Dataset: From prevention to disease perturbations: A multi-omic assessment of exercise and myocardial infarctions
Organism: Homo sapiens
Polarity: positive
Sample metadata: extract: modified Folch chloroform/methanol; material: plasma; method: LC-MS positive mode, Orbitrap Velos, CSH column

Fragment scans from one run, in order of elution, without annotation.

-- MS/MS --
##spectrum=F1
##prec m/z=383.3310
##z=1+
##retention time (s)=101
# m/z (Th), Int. [%]
81.0558, 6
107.0967, 6
109.0817, 5
201.0766, 5
229.2897, 6
247.2977, 7
253.2271, 5
284.9216, 30
297.7496, 8
298.9008, 11
309.2166, 6
323.0271, 13
325.0393, 20
338.9496, 10
347.9957, 7
357.0914, 7
365.1237, 100
366.1982, 22

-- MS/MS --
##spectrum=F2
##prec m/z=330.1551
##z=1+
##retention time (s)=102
# m/z (Th), Int. [%]
111.0219, 20
165.1124, 41
186.1196, 63
187.2090, 19
207.1720, 26
210.0984, 21
211.0610, 55
233.0753, 24
244.9337, 100
270.0321, 46
272.1855, 40
273.0468, 87
284.3089, 63
287.9264, 37
289.0251, 25
295.1721, 20
312.2910, 79
313.1814, 47

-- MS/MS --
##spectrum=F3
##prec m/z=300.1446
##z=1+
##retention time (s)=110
# m/z (Th), Int. [%]
80.9959, 7
131.9799, 11
153.0280, 7
195.9724, 9
207.2549, 14
210.9035, 12
221.0349, 8
228.9183, 6
236.0742, 8
238.0905, 10
240.0938, 21
240.8991, 16
241.9627, 24
252.2560, 8
256.1704, 7
273.9687, 14
282.0679, 100
283.1343, 94

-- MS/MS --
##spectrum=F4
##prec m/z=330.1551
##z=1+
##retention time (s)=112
# m/z (Th), Int. [%]
186.1299, 32
187.1571, 22
211.0347, 100
244.9218, 60
248.0966, 8
253.0984, 7
254.1358, 11
256.2829, 7
258.0514, 11
267.1505, 26
270.1229, 19
271.1457, 27
273.1478, 16
286.2002, 7
289.9443, 9
294.0781, 8
303.0562, 11
313.2997, 14

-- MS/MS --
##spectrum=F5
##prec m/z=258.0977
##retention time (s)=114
# m/z (Th), Int. [%]
133.1212, 8
142.0521, 32
173.1177, 34
187.0901, 23
196.0689, 6
197.9417, 31
199.8224, 5
212.0474, 11
212.9061, 11
215.1002, 12
222.0679, 10
223.2805, 25
226.1870, 8
230.1920, 12
240.1502, 91
241.2251, 100

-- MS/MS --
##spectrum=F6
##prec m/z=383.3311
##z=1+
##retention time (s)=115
# m/z (Th), Int. [%]
81.0300, 7
121.0864, 8
163.1925, 20
247.2382, 8
253.1602, 11
257.2142, 8
284.9325, 27
298.0323, 9
298.8432, 10
303.3075, 7
323.0255, 27
325.0190, 22
338.8848, 13
340.7997, 9
346.9625, 17
364.7668, 30
365.3689, 100
366.3280, 14

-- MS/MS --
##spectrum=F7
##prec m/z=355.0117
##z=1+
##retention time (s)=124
# m/z (Th), Int. [%]
238.9313, 6
247.0407, 13
265.0353, 3
267.1095, 4
292.9773, 43
294.9609, 56
308.9850, 100
310.0052, 22
310.9817, 26
337.0712, 59

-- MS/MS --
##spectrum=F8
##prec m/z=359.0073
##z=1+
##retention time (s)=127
# m/z (Th), Int. [%]
243.0265, 8
247.1414, 14
296.1476, 13
297.0518, 36
298.0186, 14
298.9609, 57
311.1819, 3
311.9901, 36
312.9878, 100
315.0471, 18
338.9918, 10
339.9758, 23
340.9886, 54

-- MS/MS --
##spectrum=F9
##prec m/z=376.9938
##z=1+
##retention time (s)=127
# m/z (Th), Int. [%]
286.9980, 97
316.9721, 13
330.9879, 100
376.9930, 50

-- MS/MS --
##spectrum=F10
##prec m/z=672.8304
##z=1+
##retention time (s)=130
# m/z (Th), Int. [%]
354.9530, 19
356.0490, 9
356.9696, 100
424.9306, 3
496.0831, 4
615.1036, 3
628.1541, 4
655.1121, 6

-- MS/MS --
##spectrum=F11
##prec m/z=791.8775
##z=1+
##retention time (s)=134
# m/z (Th), Int. [%]
477.9420, 3
558.8362, 8
572.8544, 19
686.7198, 10
700.7777, 14
718.7508, 5
773.8433, 100

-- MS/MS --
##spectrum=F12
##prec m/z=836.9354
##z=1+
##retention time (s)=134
# m/z (Th), Int. [%]
372.9679, 23
386.9838, 15
413.8128, 7
413.9704, 29
444.9889, 34
456.8539, 14
485.8333, 14
527.8665, 44
531.8984, 47
540.8755, 7
541.8834, 30
545.9145, 21
558.8856, 91
572.9014, 100
595.7352, 10
645.9542, 20
686.7977, 10
773.8665, 15

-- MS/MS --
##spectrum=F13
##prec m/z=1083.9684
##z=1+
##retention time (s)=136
# m/z (Th), Int. [%]
293.2646, 100
655.6549, 8
731.0013, 4
792.0573, 8
793.1924, 7
938.5596, 12
993.9654, 10
995.9068, 10
1029.7091, 7
1040.5642, 8
1066.1267, 6

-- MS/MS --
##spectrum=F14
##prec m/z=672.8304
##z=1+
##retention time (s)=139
# m/z (Th), Int. [%]
269.2812, 9
356.0035, 5
356.9512, 8
360.9023, 14
438.7701, 6
481.1389, 5
496.1721, 3
498.0211, 9
508.8551, 3
554.2252, 8
559.1390, 11
609.4960, 9
614.2188, 12
615.2789, 100
640.0269, 10
641.5856, 25
654.7130, 9
655.5563, 17

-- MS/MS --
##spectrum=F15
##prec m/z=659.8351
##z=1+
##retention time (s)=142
# m/z (Th), Int. [%]
233.0553, 20
253.2029, 3
360.9682, 100
586.1353, 6
616.9079, 3
642.1608, 4
658.1531, 9

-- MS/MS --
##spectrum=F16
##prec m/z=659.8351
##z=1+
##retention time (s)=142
# m/z (Th), Int. [%]
596.3218, 6
600.3759, 4
614.7302, 100
615.9622, 7
627.2090, 11
628.3080, 12
641.6077, 15
642.3436, 16

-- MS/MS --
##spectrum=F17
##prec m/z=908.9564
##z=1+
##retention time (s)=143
# m/z (Th), Int. [%]
116.0703, 10
372.9675, 24
386.9837, 14
413.8127, 8
413.9700, 28
444.9890, 32
456.8536, 13
485.8336, 14
527.8661, 41
531.8981, 44
541.8830, 29
545.9146, 22
558.8854, 100
572.9012, 96
595.7350, 10
645.9537, 24
686.7985, 9
773.8655, 17

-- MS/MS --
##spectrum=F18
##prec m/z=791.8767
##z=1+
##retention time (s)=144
# m/z (Th), Int. [%]
558.8381, 8
572.8603, 19
686.7551, 11
700.7614, 14
718.8195, 5
773.8524, 100

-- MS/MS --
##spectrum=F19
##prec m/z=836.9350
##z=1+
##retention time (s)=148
# m/z (Th), Int. [%]
172.8855, 4
204.1129, 3
372.9666, 5
444.9853, 6
518.3409, 3
527.8660, 6
530.1259, 3
531.8958, 6
558.8796, 10
559.0375, 9
572.8989, 16
619.2863, 3
686.9491, 100

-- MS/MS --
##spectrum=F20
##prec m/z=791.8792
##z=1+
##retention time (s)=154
# m/z (Th), Int. [%]
478.0507, 4
558.8259, 7
572.8332, 18
686.7913, 9
700.7709, 14
718.8320, 5
773.8463, 100

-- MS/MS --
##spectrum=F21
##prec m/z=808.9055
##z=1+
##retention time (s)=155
# m/z (Th), Int. [%]
128.9533, 6
234.9179, 6
316.9207, 100
398.9237, 49
480.9261, 14

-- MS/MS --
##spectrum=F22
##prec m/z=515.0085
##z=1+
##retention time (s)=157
# m/z (Th), Int. [%]
104.9921, 33
186.9954, 100
268.9984, 52

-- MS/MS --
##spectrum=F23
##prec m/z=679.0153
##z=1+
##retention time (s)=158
# m/z (Th), Int. [%]
104.9920, 11
186.9955, 49
268.9984, 100

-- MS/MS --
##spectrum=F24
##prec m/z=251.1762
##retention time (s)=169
# m/z (Th), Int. [%]
59.0574, 16
86.0752, 64
117.0560, 47
128.9226, 6
130.0289, 100
135.0785, 5
175.0708, 40
193.0962, 7
233.1319, 13

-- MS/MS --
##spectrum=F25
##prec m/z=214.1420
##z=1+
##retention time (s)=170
# m/z (Th), Int. [%]
130.0945, 10
143.1791, 5
156.0084, 6
158.1069, 58
166.1967, 7
169.1090, 6
171.1153, 6
179.1846, 6
182.0875, 10
183.8993, 5
196.1819, 44
197.1840, 100
197.8171, 7

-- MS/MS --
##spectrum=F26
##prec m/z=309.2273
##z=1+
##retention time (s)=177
# m/z (Th), Int. [%]
99.0800, 6
117.0909, 100
121.0284, 10
122.9806, 13
128.9534, 46
129.0729, 25
140.9909, 18
144.9272, 12
150.9863, 10
171.1205, 14
175.1330, 17
186.9115, 6
214.0563, 4
226.9044, 36
268.8929, 23
277.2162, 18
291.1938, 7
292.1983, 7

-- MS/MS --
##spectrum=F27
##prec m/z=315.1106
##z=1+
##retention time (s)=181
# m/z (Th), Int. [%]
85.0101, 15
153.1300, 9
187.0962, 9
243.1616, 9
255.1313, 100
256.1283, 19
269.1969, 5
283.1894, 7
296.2477, 3
297.2135, 15
298.1865, 4

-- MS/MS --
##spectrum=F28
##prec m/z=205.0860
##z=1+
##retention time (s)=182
# m/z (Th), Int. [%]
93.9901, 5
121.1009, 5
157.9250, 4
160.9487, 9
162.9306, 8
164.9207, 100
178.9596, 18
188.0707, 6
205.0877, 51

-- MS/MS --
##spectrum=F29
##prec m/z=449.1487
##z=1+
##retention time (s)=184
# m/z (Th), Int. [%]
128.9534, 8
260.9922, 16
328.8333, 7
337.0234, 57
393.0860, 100
449.1454, 21

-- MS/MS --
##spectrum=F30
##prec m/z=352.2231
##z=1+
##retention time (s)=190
# m/z (Th), Int. [%]
100.9505, 18
101.0593, 88
101.8653, 14
102.0623, 22
102.1252, 14
108.9058, 17
128.9533, 100
164.9216, 87
166.9573, 86
171.1194, 42
172.1241, 21
186.9124, 18
195.0268, 15
282.1610, 27
283.2152, 15
296.3676, 17
314.3871, 18
336.0905, 17
